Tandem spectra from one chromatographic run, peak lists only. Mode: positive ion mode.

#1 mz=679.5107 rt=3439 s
MZ:209.166 | y:13; MZ:326.283 | y:22; MZ:336.231 | y:32; MZ:435.336 | y:72; MZ:436.320 | y:29
MZ:452.363 | y:49; MZ:453.346 | y:18; MZ:453.367 | y:13; MZ:562.400 | y:30; MZ:643.496 | y:27
MZ:644.500 | y:12; MZ:661.507 | y:195; MZ:662.510 | y:80; MZ:679.516 | y:999

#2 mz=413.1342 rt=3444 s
MZ:175.003 | y:24; MZ:306.077 | y:25; MZ:368.076 | y:147; MZ:369.080 | y:999; MZ:378.117 | y:102
MZ:386.068 | y:24; MZ:395.066 | y:48; MZ:395.780 | y:34; MZ:396.068 | y:148; MZ:396.127 | y:799
MZ:404.281 | y:48; MZ:404.783 | y:125; MZ:405.285 | y:36; MZ:413.131 | y:55

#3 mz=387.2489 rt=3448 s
MZ:227.175 | y:29; MZ:228.159 | y:22; MZ:242.175 | y:21; MZ:337.212 | y:325; MZ:355.223 | y:318
MZ:369.080 | y:49; MZ:369.238 | y:999

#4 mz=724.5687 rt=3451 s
MZ:506.110 | y:87; MZ:523.116 | y:251; MZ:524.120 | y:625; MZ:586.855 | y:59; MZ:587.360 | y:62
MZ:616.175 | y:999; MZ:642.892 | y:68; MZ:650.905 | y:611; MZ:651.405 | y:382; MZ:651.908 | y:96
MZ:679.117 | y:69; MZ:679.414 | y:331; MZ:715.428 | y:190; MZ:715.927 | y:135

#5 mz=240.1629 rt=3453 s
MZ:73.894 | y:44; MZ:105.096 | y:44; MZ:107.028 | y:44; MZ:135.163 | y:45; MZ:136.006 | y:74
MZ:150.899 | y:47; MZ:166.821 | y:51; MZ:195.123 | y:442; MZ:200.100 | y:45; MZ:222.993 | y:999
MZ:223.977 | y:626; MZ:226.142 | y:46; MZ:227.279 | y:48; MZ:228.885 | y:53

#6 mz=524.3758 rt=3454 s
MZ:201.102 | y:178; MZ:240.163 | y:339; MZ:285.221 | y:634; MZ:412.045 | y:179; MZ:413.049 | y:573
MZ:430.056 | y:175; MZ:431.059 | y:457; MZ:453.079 | y:212; MZ:478.075 | y:461; MZ:479.320 | y:235
MZ:496.086 | y:971; MZ:497.087 | y:112; MZ:501.806 | y:313; MZ:506.107 | y:999

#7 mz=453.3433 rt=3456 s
MZ:209.166 | y:177; MZ:210.150 | y:50; MZ:226.193 | y:93; MZ:336.231 | y:167; MZ:343.309 | y:26
MZ:417.326 | y:39; MZ:435.336 | y:999; MZ:436.340 | y:287; MZ:453.347 | y:882

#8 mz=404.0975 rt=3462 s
MZ:292.091 | y:24; MZ:337.213 | y:26; MZ:338.217 | y:29; MZ:339.218 | y:109; MZ:340.222 | y:23
MZ:359.059 | y:185; MZ:369.239 | y:72; MZ:370.242 | y:118; MZ:371.244 | y:999; MZ:372.247 | y:267
MZ:385.082 | y:462; MZ:385.261 | y:61; MZ:386.084 | y:855; MZ:395.279 | y:64

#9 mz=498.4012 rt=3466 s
MZ:161.124 | y:53; MZ:180.804 | y:65; MZ:197.898 | y:55; MZ:211.070 | y:56; MZ:249.759 | y:57
MZ:282.258 | y:58; MZ:307.697 | y:59; MZ:310.853 | y:62; MZ:453.346 | y:999; MZ:454.014 | y:75
MZ:480.074 | y:178; MZ:481.105 | y:205; MZ:481.342 | y:96; MZ:491.390 | y:66

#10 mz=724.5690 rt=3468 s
MZ:481.339 | y:74; MZ:507.106 | y:80; MZ:524.116 | y:281; MZ:525.120 | y:434; MZ:580.402 | y:82
MZ:608.401 | y:110; MZ:616.170 | y:84; MZ:617.175 | y:411; MZ:651.904 | y:98; MZ:680.119 | y:88
MZ:680.415 | y:216; MZ:681.492 | y:139; MZ:689.457 | y:187; MZ:707.469 | y:999

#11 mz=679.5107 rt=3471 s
MZ:326.283 | y:19; MZ:336.231 | y:21; MZ:435.336 | y:44; MZ:436.320 | y:26; MZ:452.363 | y:39
MZ:453.346 | y:12; MZ:453.367 | y:10; MZ:562.400 | y:25; MZ:563.404 | y:11; MZ:643.496 | y:24
MZ:644.500 | y:11; MZ:661.507 | y:65; MZ:662.510 | y:25; MZ:679.516 | y:999

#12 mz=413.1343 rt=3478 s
MZ:351.069 | y:25; MZ:368.076 | y:29; MZ:369.080 | y:222; MZ:378.117 | y:125; MZ:395.066 | y:87
MZ:396.067 | y:90; MZ:396.127 | y:999; MZ:404.282 | y:65; MZ:404.784 | y:127; MZ:405.286 | y:33
MZ:413.132 | y:77

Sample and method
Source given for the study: environmental samples
Instrument: LTQ Orbitrap Velos Pro
Setting: Alex Branch stream
Microcosm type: abiotic
Time: day 14
Treatment: DBNPA biocide
Health: hydraulic fracturing impacted
Material: stream water
Dataset: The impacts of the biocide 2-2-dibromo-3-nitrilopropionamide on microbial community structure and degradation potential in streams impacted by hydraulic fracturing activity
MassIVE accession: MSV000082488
